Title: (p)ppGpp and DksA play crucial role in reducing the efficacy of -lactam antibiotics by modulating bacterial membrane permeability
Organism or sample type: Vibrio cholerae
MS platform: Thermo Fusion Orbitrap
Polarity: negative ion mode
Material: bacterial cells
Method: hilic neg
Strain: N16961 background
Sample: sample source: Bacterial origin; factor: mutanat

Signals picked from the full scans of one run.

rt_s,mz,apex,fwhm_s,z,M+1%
969,157.087,3.3e4,204,-,-
969,145.087,1.2e4,436,-,-
969,94.030,5.9e3,16,-,-
971,91.003,1.1e4,473,-,-
973,566.770,5.1e3,29,-,-
974,314.980,1.3e4,358,-,-
974,150.948,6.3e3,29,-,-
976,482.844,8.0e3,204,-,-
978,215.033,4.7e3,82,-,-
980,566.788,6.6e3,75,-,-
981,103.003,5.6e3,203,-,-
981,85.029,4.9e3,181,-,-
983,220.996,5.9e3,190,-,-
983,272.970,5.2e3,94,-,-
985,127.001,4.1e4,19,-,-
985,134.047,3.8e4,43,-,-
985,83.025,3.0e4,80,-,-
985,102.019,1.1e4,364,-,-
985,435.270,5.6e3,101,-,-
986,75.009,4.0e4,28,-,-
986,408.912,1.4e4,540,-,-
986,108.020,5.7e3,150,-,-
990,98.967,4.9e4,9,-,-
990,151.051,5.7e3,318,-,-
990,117.955,5.3e3,16,-,-
990,194.906,5.0e3,17,-,-
990,115.003,4.7e3,56,-,-
995,143.071,3.1e4,21,-,-
995,114.019,1.4e4,450,-,-
997,116.972,5.6e4,12,-,-
998,386.865,8.9e3,455,-,-
1000,98.967,4.6e4,10,-,-
1004,116.972,5.7e4,12,-,-
1006,127.001,3.6e4,26,-,-
1006,280.927,5.2e3,157,-,-
1012,215.010,9.2e3,40,-,-
1016,295.172,8.3e3,47,-,-
1017,127.001,3.8e4,16,-,-
1021,98.967,4.9e4,33,-,-
1021,218.006,1.2e4,404,-,-
1021,272.914,5.1e3,71,-,-
1021,167.987,5.1e3,26,-,-
1023,134.047,4.0e4,65,-,-
1023,129.056,3.2e4,16,-,-
1025,296.919,4.8e3,21,-,-
1026,240.916,7.9e3,65,-,-
1028,299.007,5.3e3,333,-,-
1028,410.910,5.0e3,181,-,-
1032,412.957,8.1e3,134,-,-
1032,135.031,4.8e3,34,-,-
1033,129.056,3.0e4,9,-,-
1035,130.087,2.8e4,249,-,-
1035,317.220,7.0e3,59,-,-
1035,257.198,5.9e3,50,-,-
1035,558.892,5.7e3,108,-,-
1035,158.082,5.4e3,192,-,-
1035,460.797,5.0e3,188,-,-
1039,220.147,2.1e4,122,-,-
1039,291.028,7.3e3,58,-,-
1039,176.936,6.0e3,44,-,-
1039,318.865,5.0e3,47,-,-
1042,75.009,4.3e4,46,-,-
1042,202.987,1.4e4,467,-,-
1042,352.945,1.0e4,40,-,-
1042,142.051,9.2e3,137,-,-
1042,153.030,6.3e3,12,-,-
1044,98.967,4.7e4,7,-,-
1044,129.056,3.5e4,56,-,-
1046,468.868,5.8e3,33,-,-
1048,115.040,3.8e4,42,-,-
1048,143.071,3.6e4,44,-,-
1048,194.906,5.7e3,12,-,-
1049,127.001,3.7e4,21,-,-
1051,98.967,5.1e4,21,-,-
1051,134.944,5.1e3,8,-,-
1053,83.025,2.9e4,67,-,-
1054,187.098,6.6e3,262,-,-
1054,221.150,4.9e3,30,-,-
1056,116.972,5.8e4,54,-,-
1058,177.092,5.0e3,163,-,-
1060,213.150,6.0e3,28,-,-
1060,376.964,4.7e3,157,-,-
1063,75.009,4.2e4,26,-,-
1063,272.970,4.8e3,97,-,-
1065,286.890,1.9e4,650,-,-
1065,143.991,5.3e3,31,-,-
1067,225.186,5.3e3,44,-,-
1068,648.791,6.5e3,9,-,-
1068,228.008,5.9e3,62,-,-
1070,72.993,1.3e4,250,-,-
1070,185.082,8.3e3,72,-,-
1074,288.888,9.3e3,137,-,-
1074,145.050,7.7e3,51,-,-
1075,492.837,6.9e3,204,-,-
1075,494.958,5.4e3,90,-,-
1079,115.040,3.4e4,16,-,-
1079,132.982,1.2e4,443,-,-
1079,194.956,5.9e3,100,-,-
1079,446.764,5.1e3,18,-,-
1081,116.972,5.4e4,19,-,-
